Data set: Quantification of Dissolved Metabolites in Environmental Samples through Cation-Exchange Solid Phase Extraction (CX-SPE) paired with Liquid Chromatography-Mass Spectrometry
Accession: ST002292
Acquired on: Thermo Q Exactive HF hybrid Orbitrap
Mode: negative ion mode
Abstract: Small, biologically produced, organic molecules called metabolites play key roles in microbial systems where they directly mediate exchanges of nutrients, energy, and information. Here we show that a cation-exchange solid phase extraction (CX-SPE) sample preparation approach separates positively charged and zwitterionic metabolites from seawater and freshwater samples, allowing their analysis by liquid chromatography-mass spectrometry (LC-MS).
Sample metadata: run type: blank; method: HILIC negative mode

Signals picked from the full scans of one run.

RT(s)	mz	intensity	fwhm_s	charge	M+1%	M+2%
498	66.009	4.2e5	3	-	-	-
498	146.072	3.6e5	4	-	-	-
498	256.086	3.1e5	130	-	-	-
498	202.073	3.0e5	3	-	-	-
498	225.089	2.8e5	3	-	-	-
501	140.918	4.7e5	9	-	-	-
502	80.916	4.1e6	9	-	-	-
502	78.918	3.7e6	9	-	-	-
502	142.916	4.9e5	9	-	-	-
502	254.882	4.3e5	9	-	-	-
503	252.884	3.6e5	9	-	-	-
504	61.001	3.4e5	6	-	-	-
508	168.050	1.1e6	614	-	-	-
515	107.035	3.1e6	5	1	3	-
515	132.056	1.5e6	5	1	7	-
515	121.051	1.3e6	4	1	4	-
515	145.051	8.0e5	6	1	9	5
515	133.051	6.5e5	4	-	-	-
515	171.067	6.3e5	5	1	10	-
515	131.035	6.2e5	4	-	-	-
515	118.040	5.9e5	5	-	-	-
515	157.051	5.8e5	4	-	-	-
515	148.051	5.1e5	7	-	-	-
515	134.035	5.1e5	5	-	-	-
515	163.062	4.7e5	5	-	-	-
515	147.067	4.6e5	4	-	-	-
515	130.040	4.6e5	9	-	-	-
515	159.067	4.3e5	5	1	9	-
515	122.035	4.0e5	5	-	-	-
515	135.067	3.8e5	3	-	-	-
515	105.045	3.8e5	9	-	-	-
515	175.062	3.7e5	5	-	-	-
515	90.009	3.6e5	4	-	-	-
515	200.094	3.5e5	4	-	-	-
515	173.083	3.0e5	5	-	-	-
516	66.009	3.2e5	5	-	-	-
519	61.987	3.1e6	8	-	-	-
519	152.002	4.3e5	9	-	-	-
519	100.985	4.2e5	164	-	-	-
520	65.013	6.0e5	4	-	-	-
525	167.997	6.7e5	9	-	-	-
525	165.981	4.1e5	11	-	-	-
533	61.987	4.0e6	9	-	-	-
534	107.035	2.1e6	4	-	-	-
534	121.051	7.9e5	4	-	-	-
534	145.051	5.4e5	7	-	-	-
534	148.051	4.1e5	4	1	12	-
534	133.051	3.6e5	4	-	-	-
534	66.009	3.6e5	6	-	-	-
534	163.062	3.4e5	7	-	-	-
534	122.035	3.1e5	5	-	-	-
536	137.986	7.6e6	10	1	2	4
555	208.934	9.9e5	10	-	-	-
555	286.912	4.9e5	12	-	-	-
555	246.057	4.2e5	16	1	9	38
555	210.932	4.1e5	11	-	-	-
556	187.097	3.6e5	24	1	11	-
559	88.003	5.8e5	9	-	-	-
559	65.013	4.7e5	5	-	-	-
559	110.035	2.9e5	17	-	-	-
559	66.009	2.9e5	4	-	-	-
560	121.051	4.6e5	8	-	-	-
569	80.964	6.3e5	117	-	-	-
571	106.040	6.1e6	26	1	6	-
571	109.040	1.1e6	12	-	-	-
571	65.013	5.7e5	24	-	-	-
571	92.024	5.0e5	9	-	-	-
571	82.029	4.0e5	78	-	-	-
571	68.013	3.8e5	24	-	-	-
571	159.067	3.0e5	23	-	-	-
573	61.987	2.2e6	40	-	-	-
589	96.976	8.9e5	174	-	-	-
596	80.964	4.6e5	6	-	-	-
603	61.987	1.9e6	7	-	-	-
603	176.993	3.6e5	11	2	17	-
605	96.976	8.7e5	13	-	-	-
608	109.040	1.3e6	64	-	-	-
608	230.013	1.0e6	11	1	10	5
608	91.029	8.8e5	40	-	-	-
608	145.051	8.8e5	36	1	6	-
608	80.964	7.6e5	114	-	-	-
608	120.056	5.2e5	42	1	9	7
608	131.035	4.6e5	13	-	-	-
608	148.051	4.3e5	42	1	10	-
608	105.045	4.1e5	37	-	-	-
608	130.040	4.1e5	24	-	-	-
608	134.035	3.7e5	51	-	-	-
608	118.040	3.5e5	32	1	9	-
608	150.067	3.1e5	52	-	-	-
608	186.078	2.9e5	46	-	-	-
611	136.051	4.6e5	51	-	-	-
611	95.024	2.9e5	26	-	-	-
619	128.032	2.0e6	11	-	-	-
622	95.975	6.1e5	9	-	-	-
627	96.976	9.0e5	14	-	-	-
631	129.018	1.6e6	14	1	5	-
631	85.028	4.1e5	16	-	-	-
632	96.976	7.7e5	5	-	-	-
632	121.051	5.2e5	13	-	-	-
633	61.987	3.0e6	52	-	-	-
633	82.040	4.9e5	48	-	-	-
633	122.035	3.2e5	12	-	-	-
633	66.009	2.9e5	9	-	-	-
651	195.051	9.4e5	21	1	7	-
652	115.003	1.9e6	16	-	-	-
653	71.013	4.3e5	16	-	-	-
663	232.925	8.5e5	188	-	-	-
664	61.987	1.9e6	30	-	-	-
667	95.979	1.4e6	504	-	-	-
670	154.947	2.2e6	209	-	-	-
675	174.954	3.9e5	206	-	-	-
683	351.042	1.9e6	21	1	13	2
693	165.019	2.0e6	13	1	10	-
693	121.029	7.8e5	14	-	-	-
696	131.035	4.1e5	31	-	-	-
702	100.985	5.7e5	184	-	-	-
704	61.987	2.0e6	17	-	-	-
713	94.979	2.6e7	675	1	0	1
714	76.969	3.5e6	676	-	-	-
714	61.987	1.9e6	18	-	-	-
717	96.976	1.0e6	128	-	-	-
725	172.957	5.4e6	217	-	-	-
726	173.957	5.7e5	206	-	-	-
732	229.018	4.0e5	12	-	-	-
734	111.970	6.5e5	10	-	-	-
744	80.964	6.9e5	149	-	-	-
754	109.040	7.8e5	4	-	-	-
760	352.146	5.4e5	11	-	-	-
760	389.127	3.7e5	11	-	-	-
761	353.150	4.2e6	10	1	1	2
761	375.132	3.3e5	11	-	-	-
762	147.029	4.7e5	44	-	-	-
762	416.145	3.1e5	10	-	-	-
763	117.018	3.3e5	25	-	-	-
765	77.053	5.6e5	11	-	-	-
766	121.043	8.2e6	12	-	-	-
768	171.015	6.7e5	13	1	5	4
770	96.976	6.6e5	14	-	-	-
770	100.985	6.1e5	66	-	-	-
783	122.967	3.6e5	175	-	-	-
784	96.976	5.4e5	6	-	-	-
795	103.003	3.7e5	18	-	-	-
799	96.976	5.5e5	20	-	-	-
803	133.013	2.2e6	29	1	5	-
803	165.019	1.0e6	30	-	-	-
807	61.987	1.6e6	40	-	-	-
807	61.996	3.0e5	16	-	-	-
814	61.987	1.4e6	12	-	-	-
817	96.959	4.8e5	65	-	-	-
820	96.976	4.9e5	5	-	-	-
820	188.939	3.7e5	192	-	-	-
825	162.959	5.6e5	194	-	-	-
826	228.932	6.2e5	172	-	-	-
826	96.976	4.8e5	18	-	-	-
826	122.967	3.8e5	95	-	-	-
826	294.904	3.1e5	97	-	-	-
836	61.987	1.4e6	9	-	-	-
836	96.959	7.4e5	20	-	-	-
836	116.928	6.1e5	5	-	-	-
839	122.035	2.8e5	13	-	-	-
844	100.985	5.9e5	76	-	-	-
847	61.987	1.4e6	9	-	-	-
850	61.987	1.4e6	26	-	-	-
854	91.029	7.3e5	71	-	-	-
854	122.035	3.1e5	10	-	-	-
858	96.976	4.5e5	7	-	-	-
862	155.988	9.7e5	14	-	-	-
863	200.986	9.0e6	15	1	7	4
863	99.988	1.9e6	15	1	1	-
863	222.968	2.9e5	14	1	11	-
864	96.976	4.2e5	23	-	-	-
882	61.987	1.3e6	4	-	-	-
882	288.950	4.0e5	21	-	-	-
887	88.987	4.8e6	24	1	2	-
888	158.934	3.5e5	81	-	-	-
893	138.970	4.2e6	12	-	-	-
893	61.001	3.6e5	9	-	-	-
894	96.959	4.7e7	13	1	0	5
894	194.927	3.2e6	11	-	-	-
894	118.941	2.3e6	20	-	-	-
894	174.937	3.3e5	9	-	-	-
895	216.909	1.3e6	15	-	-	-
895	79.956	4.6e5	13	-	-	-
895	61.001	4.6e5	22	-	-	-
895	97.958	3.6e5	13	-	-	-
896	61.996	3.6e5	251	-	-	-
897	252.915	7.0e5	13	-	-	-
899	270.926	3.7e5	13	-	-	-
900	61.987	1.3e6	16	-	-	-
902	122.035	3.5e5	22	-	-	-
908	96.976	4.5e5	32	-	-	-
913	80.964	7.0e5	429	-	-	-
914	172.957	1.2e6	146	-	-	-
914	154.947	4.9e5	124	-	-	-
915	61.987	1.3e6	15	-	-	-
919	130.040	3.5e5	68	-	-	-
920	96.976	4.2e5	10	-	-	-
921	122.035	3.1e5	14	-	-	-
943	61.987	1.3e6	12	-	-	-
950	61.987	1.2e6	5	-	-	-
951	122.967	3.5e5	56	-	-	-
952	96.976	3.8e5	19	-	-	-
954	105.045	4.0e5	85	-	-	-
954	122.035	3.2e5	34	-	-	-
957	96.976	3.5e5	14	-	-	-
968	96.976	3.4e5	17	-	-	-
975	120.056	4.5e5	23	1	12	-
975	122.035	3.8e5	16	-	-	-
976	116.928	2.3e6	28	-	-	-
976	61.987	1.3e6	37	-	-	-
976	135.944	7.7e5	42	-	-	-
976	117.018	2.8e5	19	-	-	-
979	194.906	1.1e6	26	-	-	-
981	100.985	6.0e5	132	-	-	-
981	137.940	3.0e5	70	1	14	-
990	121.051	5.0e5	210	-	-	-
990	120.056	4.7e5	71	-	-	-
990	130.040	3.8e5	81	-	-	-
993	92.024	5.7e5	68	-	-	-
993	134.035	4.3e5	10	-	-	-
993	122.035	4.3e5	33	-	-	-
1005	96.976	3.2e5	8	-	-	-
1010	96.976	3.3e5	8	-	-	-
1023	96.976	3.3e5	19	-	-	-
1031	122.035	3.9e5	17	-	-	-
1049	122.035	4.4e5	12	-	-	-
1054	122.035	4.2e5	9	-	-	-
1057	61.987	1.0e6	6	-	-	-
1062	61.987	1.1e6	8	-	-	-
1062	92.024	4.8e5	25	-	-	-
1062	122.035	4.4e5	10	-	-	-
1066	107.024	2.9e5	29	-	-	-
1075	61.001	4.0e5	137	-	-	-
1076	122.035	3.8e5	8	-	-	-
1079	95.979	5.1e5	87	-	-	-
1081	96.976	3.2e5	6	-	-	-
1088	118.941	3.4e5	239	-	-	-
1089	120.056	4.9e5	37	-	-	-
1089	130.040	4.0e5	29	-	-	-
1095	136.051	5.7e5	71	-	-	-
1095	122.035	4.9e5	17	-	-	-
1101	82.029	4.3e5	73	-	-	-
1101	92.024	5.7e5	30	-	-	-
1101	105.045	4.4e5	112	-	-	-
1102	96.976	3.6e5	144	-	-	-
1106	61.987	1.2e6	36	-	-	-
1110	100.985	6.1e5	135	-	-	-
1111	92.024	6.3e5	15	-	-	-
1111	122.035	6.0e5	9	1	6	-
1111	120.056	5.7e5	63	-	-	-
1111	134.035	5.4e5	33	1	8	-
1111	105.045	4.8e5	11	-	-	-
1111	130.040	4.7e5	51	1	8	-
1111	118.040	4.6e5	40	1	7	-
1111	107.024	3.4e5	18	-	-	-
1119	61.987	1.2e6	17	-	-	-
1145	122.035	4.9e5	8	-	-	-
1149	61.987	1.3e6	26	-	-	-
1150	100.985	6.1e5	40	-	-	-
1155	122.035	4.6e5	15	-	-	-
1160	61.987	1.1e6	5	-	-	-
1173	61.987	1.1e6	18	-	-	-
1179	122.035	8.6e5	10	1	6	3
1179	134.035	7.6e5	63	1	8	-
1179	107.024	5.0e5	31	-	-	-
1179	186.078	3.2e5	164	-	-	-
1182	100.985	5.9e5	27	-	-	-
1185	61.987	1.2e6	7	-	-	-
1193	100.985	6.4e5	18	-	-	-
1194	61.987	1.2e6	13	-	-	-
1194	95.979	4.9e5	148	-	-	-
1196	122.035	7.8e5	14	-	-	-
1204	122.035	8.2e5	4	-	-	-
1204	120.056	7.2e5	53	-	-	-
1204	130.040	6.5e5	132	-	-	-
1204	118.040	5.9e5	58	1	7	-
1211	83.024	2.6e6	172	-	-	-
1211	91.029	1.5e6	183	-	-	-
1211	145.051	1.1e6	49	-	-	-
1211	122.035	8.5e5	8	-	-	-
1211	136.051	8.4e5	38	-	-	-
1211	92.024	8.2e5	46	-	-	-
1211	82.029	6.2e5	123	-	-	-
1211	82.040	5.4e5	287	-	-	-
1211	107.024	4.9e5	18	-	-	-
1211	66.009	4.5e5	7	-	-	-
1211	124.051	4.2e5	23	-	-	-
1211	107.043	4.0e5	145	-	-	-
1211	125.035	3.4e5	18	-	-	-
1211	97.040	3.1e5	40	-	-	-
1220	122.967	3.8e5	314	-	-	-
1225	61.987	1.0e6	21	-	-	-
1228	96.976	3.5e5	21	-	-	-
1233	120.056	5.0e5	15	-	-	-
1234	61.987	1.2e6	13	-	-	-
1236	122.035	6.8e5	20	-	-	-
1240	100.985	6.8e5	87	-	-	-
1246	61.996	3.2e5	172	-	-	-
1247	122.035	7.7e5	9	-	-	-
1249	61.987	1.1e6	7	-	-	-
1253	228.932	6.6e5	364	-	-	-
1253	81.045	5.6e5	185	-	-	-
1253	294.904	3.1e5	247	-	-	-
1254	61.001	4.3e5	128	-	-	-
1256	162.959	6.4e5	375	-	-	-
1260	96.976	3.5e5	43	-	-	-
1260	187.062	2.9e5	52	-	-	-
1262	188.939	3.2e5	381	-	-	-
1273	135.944	6.3e5	145	-	-	-
1275	106.040	7.9e6	185	-	-	-
1275	107.035	3.1e6	76	-	-	-
1275	109.040	2.8e6	125	1	5	-
1275	132.056	1.5e6	184	-	-	-
1275	148.051	9.3e5	52	-	-	-
1275	131.035	8.3e5	21	-	-	-
1275	120.056	7.8e5	55	-	-	-
1275	105.045	6.7e5	62	-	-	-
1275	118.040	6.3e5	21	1	6	-
1275	95.024	5.7e5	116	-	-	-
1275	157.015	5.7e5	730	-	-	-
1275	157.051	5.2e5	21	-	-	-
1275	175.062	4.8e5	52	-	-	-
1275	171.067	4.6e5	22	-	-	-
1275	86.024	4.5e5	208	-	-	-
1275	133.051	4.5e5	76	1	6	-
1275	110.035	4.3e5	77	-	-	-
1275	159.067	4.1e5	52	-	-	-
1275	162.067	3.8e5	21	-	-	-
1275	189.078	3.6e5	21	-	-	-
1275	147.067	3.0e5	76	-	-	-
1278	122.035	1.0e6	35	-	-	-
1278	92.024	9.9e5	22	-	-	-
1278	163.062	8.3e5	76	-	-	-
1278	121.051	8.3e5	21	-	-	-
1278	134.035	8.1e5	76	-	-	-
1278	107.024	5.8e5	70	-	-	-
1278	150.067	5.4e5	76	1	9	-
1278	123.055	5.0e5	125	-	-	-
1278	108.019	4.7e5	50	-	-	-
1278	121.040	4.1e5	63	-	-	-
1278	149.046	3.6e5	21	-	-	-
1278	97.040	3.3e5	31	-	-	-
1278	138.066	3.1e5	76	-	-	-
1278	137.035	3.1e5	78	-	-	-
1278	160.051	2.9e5	75	-	-	-
1278	111.055	2.9e5	132	-	-	-
1283	61.987	1.1e6	27	-	-	-
1285	158.008	3.6e5	696	-	-	-
1289	122.967	3.8e5	19	-	-	-
1290	122.035	6.7e5	10	-	-	-
